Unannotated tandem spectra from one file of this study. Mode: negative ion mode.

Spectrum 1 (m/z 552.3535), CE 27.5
[
61.9882[100]
489.3571[3]
]

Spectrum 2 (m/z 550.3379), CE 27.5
[
61.9882[100]
]

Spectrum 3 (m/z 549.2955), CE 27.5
[
79.9573[3]
96.9600[100]
300.0269[2]
301.0347[2]
505.0985[4]
]

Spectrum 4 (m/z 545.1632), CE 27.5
[
70.0297[1]
79.9573[2]
96.9600[100]
117.0346[9]
119.0502[3]
120.9964[11]
145.0294[55]
146.0822[11]
163.0399[2]
217.1192[3]
222.0586[2]
277.1223[9]
423.1591[26]
424.1615[1]
]

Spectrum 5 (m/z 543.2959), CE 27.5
[
59.0137[100]
69.5551[1]
]

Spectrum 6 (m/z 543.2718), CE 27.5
[
51.0561[19]
59.0137[43]
61.9883[100]
125.0971[33]
187.0972[21]
191.0454[19]
322.8806[21]
372.4530[20]
391.0338[19]
452.7644[19]
471.2922[51]
503.3594[23]
505.2756[22]
]

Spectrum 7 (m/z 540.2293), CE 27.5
[
61.9883[100]
]

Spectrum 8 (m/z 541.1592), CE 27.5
[
59.0138[1]
71.0138[1]
78.9589[2]
79.9573[3]
89.0244[1]
96.9600[100]
136.9913[1]
443.1910[3]
]

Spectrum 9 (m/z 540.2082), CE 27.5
[
59.0137[1]
61.9883[100]
]

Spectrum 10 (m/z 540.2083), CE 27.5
[
61.9883[100]
]

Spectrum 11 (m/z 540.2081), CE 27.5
[
61.9882[100]
]

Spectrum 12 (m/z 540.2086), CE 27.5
[
59.0138[4]
61.9882[100]
71.0137[2]
93.0345[3]
94.0380[1]
96.9602[1]
103.0402[1]
125.0246[1]
137.0243[5]
138.0277[3]
139.0293[1]
145.0297[1]
147.0453[1]
]

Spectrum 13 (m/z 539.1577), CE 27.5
[
59.0137[3]
71.0138[2]
89.0244[1]
96.9600[2]
101.0245[1]
102.9859[1]
104.9816[1]
109.0294[1]
120.9964[100]
125.0244[1]
227.1476[2]
241.0526[2]
343.0937[2]
359.1535[3]
]

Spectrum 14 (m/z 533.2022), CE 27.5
[
59.0137[49]
71.0137[10]
89.0244[10]
101.0242[9]
117.0346[26]
119.0502[13]
145.0294[100]
163.0399[15]
207.1022[10]
285.0399[7]
371.2428[7]
387.1655[99]
489.1047[6]
533.1996[65]
]

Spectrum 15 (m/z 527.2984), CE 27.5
[
59.0050[61]
61.9880[85]
109.0852[57]
128.8922[49]
255.2320[100]
439.4372[63]
527.2967[89]
]

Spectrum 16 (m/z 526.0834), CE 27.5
[
59.0137[3]
61.9882[4]
71.0140[2]
96.9600[3]
125.0247[2]
131.0711[3]
149.0238[2]
151.0032[2]
272.0328[4]
300.0273[50]
301.0349[49]
302.0372[2]
463.0877[100]
464.0917[7]
]

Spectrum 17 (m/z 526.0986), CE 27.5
[
59.0136[7]
61.9882[100]
71.0137[3]
81.0344[5]
109.0295[3]
121.0292[5]
125.0243[14]
137.0245[7]
145.0294[3]
153.0193[4]
319.1909[4]
320.1931[3]
363.1810[49]
364.1840[38]
]

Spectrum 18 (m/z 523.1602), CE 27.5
[
59.0137[11]
81.0345[15]
83.0502[93]
93.0344[33]
109.0294[17]
111.0451[100]
125.0243[12]
137.0244[25]
155.0348[34]
199.0396[11]
241.0501[11]
269.0450[22]
270.0527[22]
367.1175[23]
]

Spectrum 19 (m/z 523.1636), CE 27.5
[
59.0136[3]
61.9881[3]
83.0501[4]
93.0345[2]
109.0295[2]
111.0451[5]
115.0763[2]
120.9964[100]
121.0295[2]
123.0454[2]
137.0243[2]
241.0524[1]
367.1181[1]
426.1512[2]
]

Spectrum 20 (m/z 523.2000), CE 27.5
[
59.0137[1]
61.9882[2]
99.9256[11]
116.9285[100]
117.0191[1]
117.9285[3]
449.2377[1]
]

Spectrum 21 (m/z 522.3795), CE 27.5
[
61.9883[100]
]

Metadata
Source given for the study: Salix chienii
Mass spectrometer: Q Exactive
Study: Reference metabolome of Salix chienii, several tissues, redundant spectra removed
